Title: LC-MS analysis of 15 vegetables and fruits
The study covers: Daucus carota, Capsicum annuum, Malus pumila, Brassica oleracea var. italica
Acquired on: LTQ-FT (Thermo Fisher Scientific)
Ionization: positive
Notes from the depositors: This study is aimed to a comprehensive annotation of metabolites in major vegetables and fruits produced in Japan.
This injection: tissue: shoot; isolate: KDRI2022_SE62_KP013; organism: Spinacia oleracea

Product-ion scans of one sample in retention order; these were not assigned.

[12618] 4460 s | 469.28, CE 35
215.15 / 332, 233.20 / 136, 307.23 / 999, 323.23 / 134, 341.21 / 145, 359.18 / 103, 377.12 / 211, 415.34 / 327, 433.32 / 282, 451.21 / 579

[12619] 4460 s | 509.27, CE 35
185.06 / 228, 258.99 / 286, 265.00 / 121, 265.71 / 149, 333.05 / 117, 347.20 / 999, 348.18 / 176, 401.29 / 121, 453.32 / 162, 491.25 / 147

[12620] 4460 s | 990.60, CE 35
401.73 / 202, 510.38 / 942, 544.35 / 233, 682.06 / 527, 742.09 / 431, 752.40 / 406, 756.06 / 999, 810.04 / 688, 972.39 / 670

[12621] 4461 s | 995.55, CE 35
429.22 / 618, 449.26 / 489, 586.52 / 419, 671.73 / 353, 697.00 / 999, 763.32 / 910, 766.19 / 681, 785.65 / 466, 941.78 / 833, 978.80 / 286

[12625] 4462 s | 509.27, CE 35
185.01 / 264, 258.99 / 337, 264.94 / 125, 265.83 / 99, 333.00 / 129, 347.23 / 999, 453.26 / 86, 476.40 / 56, 477.24 / 56, 491.38 / 98

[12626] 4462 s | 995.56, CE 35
345.38 / 420, 376.94 / 801, 382.28 / 524, 478.19 / 322, 577.12 / 341, 614.40 / 504, 645.40 / 381, 653.47 / 301, 933.14 / 620, 977.36 / 999

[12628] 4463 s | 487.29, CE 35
288.17 / 274, 297.24 / 174, 326.28 / 201, 360.55 / 212, 410.28 / 407, 434.31 / 215, 443.78 / 191, 452.18 / 308, 460.25 / 282, 470.36 / 999

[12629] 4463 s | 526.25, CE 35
290.21 / 272, 350.28 / 550, 407.25 / 307, 414.94 / 306, 462.90 / 285, 480.60 / 263, 493.50 / 324, 507.55 / 483, 508.48 / 999, 517.46 / 829

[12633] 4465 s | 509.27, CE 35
184.94 / 209, 259.11 / 186, 333.00 / 193, 347.14 / 999, 348.33 / 136, 383.45 / 53, 401.26 / 52, 490.26 / 60, 491.15 / 240, 499.47 / 71

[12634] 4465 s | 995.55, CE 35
501.06 / 421, 669.31 / 573, 698.97 / 520, 721.71 / 540, 833.62 / 759, 897.72 / 261, 934.95 / 999, 961.36 / 221, 963.34 / 501, 964.07 / 182

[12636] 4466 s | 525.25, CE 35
277.34 / 588, 293.05 / 819, 322.90 / 504, 357.11 / 474, 400.89 / 880, 437.14 / 535, 446.49 / 444, 494.17 / 601, 505.45 / 461, 508.42 / 999

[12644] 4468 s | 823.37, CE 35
535.08 / 639, 543.14 / 381, 721.14 / 369, 749.40 / 525, 751.22 / 441, 787.15 / 307, 792.66 / 999, 803.52 / 534, 804.60 / 806, 805.36 / 501

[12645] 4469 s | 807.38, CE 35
294.27 / 308, 407.47 / 558, 437.37 / 606, 501.12 / 224, 507.29 / 223, 688.25 / 284, 731.13 / 223, 743.23 / 426, 779.47 / 230, 788.80 / 999

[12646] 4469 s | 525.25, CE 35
327.25 / 625, 350.23 / 484, 435.27 / 548, 455.06 / 301, 480.68 / 259, 483.26 / 343, 491.03 / 231, 498.42 / 225, 508.16 / 999, 509.39 / 236

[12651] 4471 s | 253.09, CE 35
128.99 / 61, 129.96 / 107, 150.92 / 902, 151.91 / 999, 170.04 / 63, 198.02 / 83, 226.07 / 136, 236.20 / 155, 239.14 / 231, 253.07 / 175

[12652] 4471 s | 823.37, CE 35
279.92 / 826, 573.06 / 587, 659.55 / 856, 693.39 / 682, 707.44 / 799, 737.24 / 830, 746.92 / 654, 777.24 / 746, 784.56 / 646, 805.30 / 999

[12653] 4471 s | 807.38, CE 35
231.17 / 476, 389.50 / 782, 453.26 / 529, 471.15 / 999, 709.29 / 395, 712.75 / 588, 771.22 / 521, 775.14 / 470, 788.67 / 589, 789.55 / 549

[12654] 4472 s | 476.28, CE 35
335.32 / 999, 458.18 / 61, 467.83 / 10

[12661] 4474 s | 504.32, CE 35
215.28 / 170, 233.03 / 251, 325.18 / 999, 329.13 / 543, 359.14 / 182, 377.27 / 575, 395.11 / 460, 406.38 / 266, 469.29 / 652, 486.42 / 523

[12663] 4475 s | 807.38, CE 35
370.18 / 276, 407.57 / 245, 471.16 / 999, 491.81 / 178, 549.27 / 237, 644.22 / 197, 730.79 / 337, 742.38 / 327, 747.57 / 195, 761.18 / 489

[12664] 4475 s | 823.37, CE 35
423.54 / 411, 478.98 / 436, 535.48 / 368, 567.35 / 369, 643.69 / 971, 790.65 / 411, 795.16 / 431, 804.44 / 471, 805.39 / 999, 823.02 / 397

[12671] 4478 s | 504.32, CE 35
325.10 / 657, 329.10 / 524, 332.38 / 192, 341.17 / 330, 377.29 / 403, 406.48 / 312, 469.19 / 558, 471.71 / 261, 481.64 / 172, 486.43 / 999

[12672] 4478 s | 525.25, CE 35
309.14 / 432, 343.46 / 376, 349.04 / 667, 407.25 / 413, 419.21 / 357, 451.22 / 382, 465.57 / 563, 507.70 / 999, 510.00 / 351, 517.47 / 476

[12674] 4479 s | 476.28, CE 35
335.23 / 999, 458.21 / 105, 459.22 / 10

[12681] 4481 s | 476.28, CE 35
335.23 / 999, 458.21 / 187

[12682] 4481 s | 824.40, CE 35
407.40 / 706, 425.17 / 671, 435.26 / 796, 453.24 / 999, 470.90 / 289, 743.33 / 506, 761.01 / 169, 789.06 / 639, 805.99 / 363, 806.84 / 201

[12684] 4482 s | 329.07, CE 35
237.15 / 10, 310.20 / 45, 311.26 / 18, 314.06 / 999, 315.02 / 84

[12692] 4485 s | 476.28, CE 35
243.33 / 14, 261.25 / 32, 304.35 / 11, 335.25 / 999, 415.20 / 72, 433.14 / 12, 458.18 / 749

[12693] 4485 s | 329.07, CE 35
310.22 / 35, 311.21 / 19, 314.07 / 999, 315.07 / 69

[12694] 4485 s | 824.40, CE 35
407.33 / 415, 425.30 / 289, 435.35 / 654, 453.21 / 999, 471.25 / 250, 730.97 / 187, 771.22 / 131, 788.82 / 232, 806.40 / 257, 807.02 / 140

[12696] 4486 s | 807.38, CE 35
356.15 / 451, 626.39 / 557, 646.61 / 493, 648.65 / 991, 654.52 / 999, 659.73 / 459, 751.43 / 678, 771.29 / 546, 788.23 / 656, 791.55 / 683

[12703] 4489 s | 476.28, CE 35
243.27 / 21, 261.14 / 35, 262.25 / 57, 305.37 / 24, 335.26 / 541, 336.24 / 746, 415.18 / 66, 416.20 / 102, 458.31 / 586, 459.19 / 999

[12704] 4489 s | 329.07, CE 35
310.18 / 36, 311.31 / 23, 314.05 / 999, 315.05 / 78

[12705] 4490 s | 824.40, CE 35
407.34 / 637, 425.20 / 344, 435.29 / 395, 453.24 / 999, 471.24 / 135, 743.38 / 134, 761.29 / 96, 789.13 / 252, 806.33 / 279, 806.97 / 163

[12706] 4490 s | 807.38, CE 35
310.13 / 102, 330.08 / 110, 539.30 / 124, 710.52 / 113, 741.08 / 130, 744.22 / 131, 762.04 / 287, 772.37 / 298, 789.96 / 999, 790.73 / 103

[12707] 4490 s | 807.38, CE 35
321.10 / 527, 423.32 / 561, 594.08 / 720, 696.81 / 637, 701.30 / 498, 749.26 / 827, 772.93 / 525, 790.70 / 999, 791.42 / 711, 793.93 / 630

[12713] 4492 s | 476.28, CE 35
244.24 / 24, 262.28 / 44, 305.44 / 17, 335.28 / 257, 336.35 / 699, 415.14 / 32, 416.26 / 101, 434.37 / 16, 458.17 / 225, 459.18 / 999

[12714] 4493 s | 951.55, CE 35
335.26 / 150, 458.17 / 119, 476.07 / 999, 501.23 / 36, 789.60 / 64, 803.58 / 26, 871.99 / 30, 888.00 / 28, 933.23 / 28, 933.85 / 25

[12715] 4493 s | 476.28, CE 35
261.27 / 13, 263.37 / 18, 335.23 / 104, 336.20 / 122, 337.33 / 501, 416.29 / 21, 417.23 / 53, 435.31 / 18, 458.23 / 31, 460.15 / 999

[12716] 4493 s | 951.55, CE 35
335.40 / 106, 336.35 / 48, 458.29 / 280, 476.12 / 999, 477.24 / 659, 628.28 / 86, 700.42 / 49, 829.08 / 70, 872.69 / 58, 891.22 / 88

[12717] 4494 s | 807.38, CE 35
294.33 / 414, 368.06 / 469, 410.41 / 464, 479.25 / 412, 546.27 / 323, 590.15 / 750, 596.29 / 363, 709.48 / 312, 776.20 / 392, 789.83 / 999

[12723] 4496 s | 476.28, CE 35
243.17 / 17, 261.15 / 53, 262.26 / 52, 305.30 / 29, 335.24 / 602, 336.27 / 778, 415.15 / 78, 416.26 / 100, 458.17 / 623, 459.18 / 999

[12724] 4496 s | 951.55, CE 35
335.23 / 137, 415.06 / 13, 458.26 / 131, 476.26 / 999, 889.70 / 25, 933.66 / 12

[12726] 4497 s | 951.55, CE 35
335.26 / 321, 336.29 / 49, 458.18 / 139, 459.21 / 88, 476.16 / 999, 477.25 / 559, 846.14 / 49, 860.40 / 118, 862.04 / 61, 891.25 / 67

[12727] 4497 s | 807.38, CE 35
437.55 / 517, 607.46 / 696, 627.41 / 414, 644.50 / 226, 685.48 / 252, 687.24 / 186, 731.01 / 218, 763.03 / 276, 771.30 / 191, 789.17 / 999

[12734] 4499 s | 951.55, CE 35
335.31 / 124, 415.11 / 19, 458.19 / 118, 476.19 / 999

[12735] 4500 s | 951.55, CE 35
335.30 / 69, 336.21 / 82, 416.27 / 46, 458.12 / 72, 459.17 / 34, 476.15 / 999, 477.31 / 519, 711.56 / 28, 889.90 / 36, 891.32 / 21

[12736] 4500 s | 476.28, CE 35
261.15 / 24, 263.18 / 29, 335.25 / 209, 336.23 / 428, 337.24 / 584, 416.15 / 56, 417.26 / 98, 458.33 / 59, 459.30 / 504, 460.29 / 999

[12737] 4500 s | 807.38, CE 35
391.39 / 386, 437.40 / 468, 471.20 / 819, 649.27 / 370, 656.49 / 422, 743.44 / 702, 746.99 / 394, 770.73 / 722, 789.15 / 999, 790.24 / 523

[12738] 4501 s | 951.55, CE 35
335.41 / 200, 336.39 / 127, 337.54 / 69, 458.31 / 145, 459.36 / 64, 476.24 / 897, 477.22 / 999, 478.20 / 513, 935.39 / 83, 936.13 / 95

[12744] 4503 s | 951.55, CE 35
304.56 / 105, 336.13 / 96, 458.08 / 76, 459.17 / 104, 460.10 / 84, 476.25 / 644, 477.27 / 999, 478.24 / 347, 675.21 / 77, 936.26 / 85

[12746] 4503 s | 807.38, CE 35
275.22 / 436, 279.24 / 324, 380.09 / 366, 391.51 / 382, 437.44 / 999, 453.45 / 361, 470.93 / 435, 612.42 / 403, 771.23 / 355, 789.15 / 719

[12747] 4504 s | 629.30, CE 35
416.26 / 21, 460.19 / 61, 476.19 / 86, 480.16 / 57, 492.22 / 342, 506.27 / 17, 553.15 / 26, 579.10 / 18, 597.13 / 999, 611.14 / 11

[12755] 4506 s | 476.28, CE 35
243.17 / 42, 261.23 / 53, 304.34 / 14, 317.34 / 14, 335.23 / 687, 415.28 / 124, 433.18 / 10, 458.26 / 999

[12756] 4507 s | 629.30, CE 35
416.22 / 25, 460.22 / 54, 476.21 / 84, 480.21 / 55, 492.17 / 339, 506.21 / 13, 553.18 / 22, 579.24 / 19, 597.13 / 999

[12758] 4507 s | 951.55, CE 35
335.30 / 84, 336.35 / 213, 337.34 / 128, 458.46 / 180, 460.09 / 91, 476.15 / 999, 477.18 / 842, 478.23 / 301, 567.26 / 71, 781.08 / 79

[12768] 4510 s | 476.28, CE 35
243.15 / 20, 261.22 / 54, 304.34 / 18, 335.27 / 733, 415.23 / 107, 458.17 / 999

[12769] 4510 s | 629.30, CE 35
416.20 / 24, 460.26 / 57, 476.20 / 94, 480.25 / 62, 492.25 / 358, 506.15 / 11, 553.20 / 18, 579.28 / 20, 597.11 / 999

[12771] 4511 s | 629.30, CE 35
460.16 / 18, 461.27 / 51, 476.21 / 33, 477.29 / 72, 480.14 / 35, 481.21 / 56, 492.18 / 144, 493.24 / 274, 597.29 / 281, 598.18 / 999

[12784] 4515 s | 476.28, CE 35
243.27 / 21, 261.24 / 60, 304.35 / 28, 335.23 / 769, 415.24 / 98, 433.17 / 10, 458.17 / 999

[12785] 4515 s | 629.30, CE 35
461.22 / 55, 476.19 / 25, 477.30 / 88, 480.14 / 33, 481.18 / 56, 492.23 / 143, 493.25 / 345, 580.25 / 29, 597.60 / 470, 598.21 / 999

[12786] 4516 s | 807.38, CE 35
241.43 / 346, 535.60 / 409, 668.09 / 560, 765.51 / 474, 768.93 / 493, 774.52 / 444, 776.40 / 563, 787.15 / 535, 789.75 / 999, 790.37 / 347

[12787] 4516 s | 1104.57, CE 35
413.35 / 55, 460.19 / 109, 476.30 / 120, 492.15 / 259, 597.16 / 184, 629.16 / 999, 1062.49 / 57, 1072.13 / 77, 1085.76 / 141, 1086.59 / 56

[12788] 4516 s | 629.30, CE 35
462.34 / 33, 477.34 / 29, 478.27 / 34, 482.15 / 37, 493.19 / 132, 494.25 / 219, 571.32 / 36, 598.46 / 176, 599.16 / 999, 613.31 / 113

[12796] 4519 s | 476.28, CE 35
243.23 / 27, 244.29 / 28, 261.12 / 54, 262.18 / 54, 335.24 / 826, 336.24 / 656, 415.17 / 91, 416.23 / 110, 458.22 / 927, 459.19 / 999

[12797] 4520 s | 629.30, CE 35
460.34 / 33, 461.26 / 44, 477.28 / 73, 480.15 / 23, 481.12 / 44, 492.15 / 98, 493.27 / 293, 554.04 / 22, 597.41 / 203, 598.16 / 999

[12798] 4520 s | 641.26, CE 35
444.26 / 91, 456.25 / 340, 458.24 / 171, 476.20 / 999, 488.18 / 308, 591.29 / 123, 595.32 / 95, 609.18 / 539, 613.31 / 109, 623.25 / 900

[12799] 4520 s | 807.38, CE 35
237.00 / 430, 392.31 / 835, 437.35 / 428, 510.32 / 999, 652.39 / 441, 711.18 / 479, 731.48 / 662, 741.09 / 457, 756.91 / 504, 776.10 / 479

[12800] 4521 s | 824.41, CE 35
407.24 / 343, 425.37 / 197, 435.29 / 457, 453.27 / 999, 471.20 / 229, 743.15 / 187, 761.09 / 76, 789.13 / 309, 806.45 / 205, 807.19 / 103

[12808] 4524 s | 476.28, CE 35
244.23 / 17, 261.22 / 31, 262.18 / 27, 305.31 / 18, 335.26 / 377, 336.29 / 704, 415.22 / 40, 416.27 / 91, 458.23 / 323, 459.20 / 999

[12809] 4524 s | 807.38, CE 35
391.42 / 222, 437.26 / 258, 466.73 / 158, 568.43 / 999, 569.17 / 177, 618.17 / 441, 717.14 / 171, 731.39 / 178, 789.25 / 196, 797.53 / 180

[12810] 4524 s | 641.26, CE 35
444.21 / 115, 456.18 / 339, 458.15 / 197, 476.20 / 999, 488.16 / 314, 591.25 / 145, 595.32 / 75, 609.22 / 606, 613.21 / 124, 623.26 / 999

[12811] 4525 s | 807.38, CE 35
378.82 / 339, 438.39 / 396, 619.02 / 353, 665.22 / 352, 666.52 / 577, 752.71 / 411, 775.99 / 330, 777.35 / 584, 779.37 / 348, 789.73 / 999

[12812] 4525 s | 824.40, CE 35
389.25 / 107, 407.38 / 480, 425.17 / 276, 435.20 / 311, 453.30 / 999, 471.23 / 232, 730.88 / 103, 743.37 / 273, 789.09 / 405, 806.83 / 272

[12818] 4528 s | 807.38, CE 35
437.53 / 788, 453.21 / 999, 568.41 / 597, 743.25 / 745, 761.16 / 526, 769.63 / 445, 771.42 / 581, 789.37 / 439, 797.41 / 541, 798.46 / 742

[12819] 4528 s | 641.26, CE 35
444.23 / 91, 456.15 / 284, 458.29 / 166, 476.18 / 999, 488.17 / 329, 591.32 / 125, 595.26 / 66, 609.28 / 548, 613.31 / 130, 623.18 / 857

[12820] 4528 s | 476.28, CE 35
243.69 / 16, 261.06 / 19, 262.31 / 16, 318.33 / 14, 335.31 / 163, 336.27 / 710, 415.20 / 11, 416.17 / 83, 458.59 / 138, 459.21 / 999

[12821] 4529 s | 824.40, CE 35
389.30 / 127, 407.30 / 559, 425.40 / 301, 435.35 / 518, 453.34 / 999, 470.91 / 127, 743.31 / 332, 761.28 / 210, 789.08 / 158, 806.75 / 319

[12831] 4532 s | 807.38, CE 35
391.59 / 411, 435.51 / 581, 437.47 / 323, 518.79 / 423, 568.55 / 999, 618.35 / 620, 743.49 / 488, 788.76 / 546, 797.53 / 469, 798.51 / 368

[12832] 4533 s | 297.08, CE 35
239.10 / 22, 267.03 / 17, 279.18 / 14, 282.00 / 999, 283.13 / 67

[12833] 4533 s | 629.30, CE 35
416.11 / 26, 460.18 / 59, 476.20 / 83, 480.15 / 67, 492.17 / 297, 506.10 / 21, 508.31 / 15, 597.08 / 999, 610.62 / 21, 611.36 / 33

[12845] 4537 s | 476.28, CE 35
154.80 / 11, 243.23 / 42, 261.26 / 56, 304.42 / 27, 335.32 / 999, 415.16 / 96, 433.23 / 10, 458.17 / 912, 458.90 / 12

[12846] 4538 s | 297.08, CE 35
239.04 / 18, 267.12 / 18, 282.04 / 999, 283.05 / 77

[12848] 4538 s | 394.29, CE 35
115.93 / 999, 133.97 / 146, 243.16 / 34, 261.12 / 32, 279.40 / 22, 280.35 / 26, 348.44 / 71, 363.33 / 24, 376.24 / 180, 377.29 / 153

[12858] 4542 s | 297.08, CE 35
239.12 / 18, 267.04 / 16, 282.03 / 999, 283.03 / 61

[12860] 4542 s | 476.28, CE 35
243.21 / 38, 261.23 / 47, 304.35 / 19, 335.26 / 999, 415.23 / 102, 433.22 / 15, 458.26 / 920

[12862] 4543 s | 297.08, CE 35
240.15 / 16, 268.07 / 14, 282.19 / 95, 283.06 / 999, 284.11 / 52

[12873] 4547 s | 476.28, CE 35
243.27 / 39, 261.25 / 46, 304.29 / 17, 335.25 / 929, 415.29 / 87, 433.21 / 50, 458.25 / 999

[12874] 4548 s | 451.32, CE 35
173.01 / 327, 190.97 / 132, 305.14 / 231, 322.22 / 999, 332.38 / 26, 388.40 / 50, 405.48 / 20, 415.47 / 22, 433.40 / 200, 434.29 / 497

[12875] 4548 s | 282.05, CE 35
151.93 / 79, 179.88 / 65, 223.99 / 664, 225.02 / 341, 226.11 / 83, 235.97 / 92, 252.06 / 356, 252.98 / 999, 254.05 / 991, 255.03 / 84

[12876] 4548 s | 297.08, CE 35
240.16 / 18, 268.06 / 16, 282.02 / 75, 283.00 / 999, 284.05 / 40

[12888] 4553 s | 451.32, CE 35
172.96 / 318, 173.99 / 33, 191.04 / 131, 261.26 / 26, 304.40 / 33, 305.33 / 267, 322.21 / 999, 388.42 / 59, 433.34 / 209, 434.37 / 517

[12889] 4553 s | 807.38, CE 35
435.41 / 592, 517.05 / 306, 644.98 / 342, 661.34 / 351, 699.47 / 300, 771.00 / 396, 774.61 / 418, 780.37 / 392, 788.65 / 999, 789.36 / 341

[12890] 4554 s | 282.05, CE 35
151.86 / 87, 224.00 / 638, 224.98 / 363, 226.02 / 71, 235.97 / 88, 238.00 / 57, 252.04 / 309, 253.01 / 999, 254.03 / 952, 255.03 / 77

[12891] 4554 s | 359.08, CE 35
278.23 / 19, 341.20 / 22, 344.06 / 999, 345.03 / 99

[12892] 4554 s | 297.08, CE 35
240.07 / 17, 268.13 / 21, 282.25 / 107, 283.04 / 999, 284.07 / 50

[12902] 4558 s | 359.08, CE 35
278.29 / 31, 341.16 / 12, 344.05 / 999, 345.15 / 89

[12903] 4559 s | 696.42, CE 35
263.22 / 142, 337.28 / 169, 355.10 / 340, 499.36 / 714, 516.81 / 258, 598.38 / 157, 634.57 / 129, 652.27 / 179, 661.40 / 640, 678.38 / 999

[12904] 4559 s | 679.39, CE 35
345.31 / 202, 408.14 / 134, 559.69 / 154, 581.25 / 134, 590.91 / 142, 621.87 / 272, 635.30 / 261, 642.89 / 183, 647.07 / 143, 661.34 / 999

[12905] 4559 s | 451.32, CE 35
127.90 / 36, 172.95 / 317, 191.03 / 92, 304.23 / 45, 305.29 / 293, 322.32 / 999, 332.43 / 55, 388.43 / 46, 433.25 / 222, 434.29 / 458

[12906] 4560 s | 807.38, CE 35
437.44 / 603, 453.04 / 617, 454.94 / 530, 645.75 / 387, 665.54 / 493, 687.21 / 434, 699.22 / 360, 714.71 / 583, 717.24 / 553, 788.95 / 999

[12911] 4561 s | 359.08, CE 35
278.12 / 15, 344.02 / 999, 345.06 / 97

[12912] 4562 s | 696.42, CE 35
263.34 / 131, 337.23 / 105, 355.17 / 809, 499.23 / 999, 516.76 / 190, 553.40 / 140, 566.37 / 252, 602.51 / 93, 661.31 / 753, 678.56 / 718

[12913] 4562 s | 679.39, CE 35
396.75 / 403, 413.38 / 394, 510.34 / 763, 581.63 / 488, 605.27 / 511, 630.32 / 545, 636.83 / 819, 643.43 / 734, 660.89 / 897, 661.49 / 999

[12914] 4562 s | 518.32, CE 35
184.00 / 999, 500.33 / 635

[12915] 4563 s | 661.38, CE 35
337.29 / 834, 353.29 / 292, 371.31 / 252, 407.22 / 228, 427.40 / 305, 445.34 / 936, 463.32 / 727, 481.35 / 999, 499.29 / 282, 643.16 / 324

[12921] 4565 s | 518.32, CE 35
183.96 / 999, 500.32 / 631

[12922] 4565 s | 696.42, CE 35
263.32 / 235, 337.19 / 245, 355.15 / 585, 499.31 / 999, 516.35 / 306, 660.41 / 232, 661.16 / 325, 677.76 / 360, 678.63 / 721, 680.53 / 133

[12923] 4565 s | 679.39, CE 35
325.39 / 256, 383.07 / 306, 421.11 / 262, 602.96 / 792, 642.76 / 259, 643.41 / 328, 647.30 / 887, 660.37 / 368, 661.20 / 999, 662.97 / 432

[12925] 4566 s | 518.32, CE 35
183.97 / 999, 185.02 / 235, 501.30 / 775

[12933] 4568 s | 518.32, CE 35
183.97 / 999, 500.30 / 564

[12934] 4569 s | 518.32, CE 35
183.96 / 999, 184.97 / 213, 500.44 / 66, 501.35 / 683

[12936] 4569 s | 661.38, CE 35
337.28 / 520, 353.31 / 210, 371.34 / 172, 389.38 / 171, 421.22 / 186, 427.33 / 218, 445.35 / 714, 463.23 / 618, 481.19 / 999, 499.20 / 267

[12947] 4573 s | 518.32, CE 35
183.98 / 999, 184.99 / 190, 500.35 / 137, 501.30 / 616

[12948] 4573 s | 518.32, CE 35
183.99 / 950, 185.01 / 452, 185.95 / 293, 345.09 / 87, 500.44 / 20, 502.31 / 999

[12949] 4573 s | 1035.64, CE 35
500.27 / 414, 518.30 / 999, 532.25 / 47, 701.29 / 124, 976.33 / 28

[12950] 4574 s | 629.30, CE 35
369.25 / 24, 371.08 / 14, 460.23 / 23, 480.20 / 82, 492.18 / 999, 508.18 / 17, 597.16 / 90, 611.22 / 19

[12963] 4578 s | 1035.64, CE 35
500.41 / 385, 518.18 / 999, 532.30 / 55, 701.29 / 148, 976.13 / 25
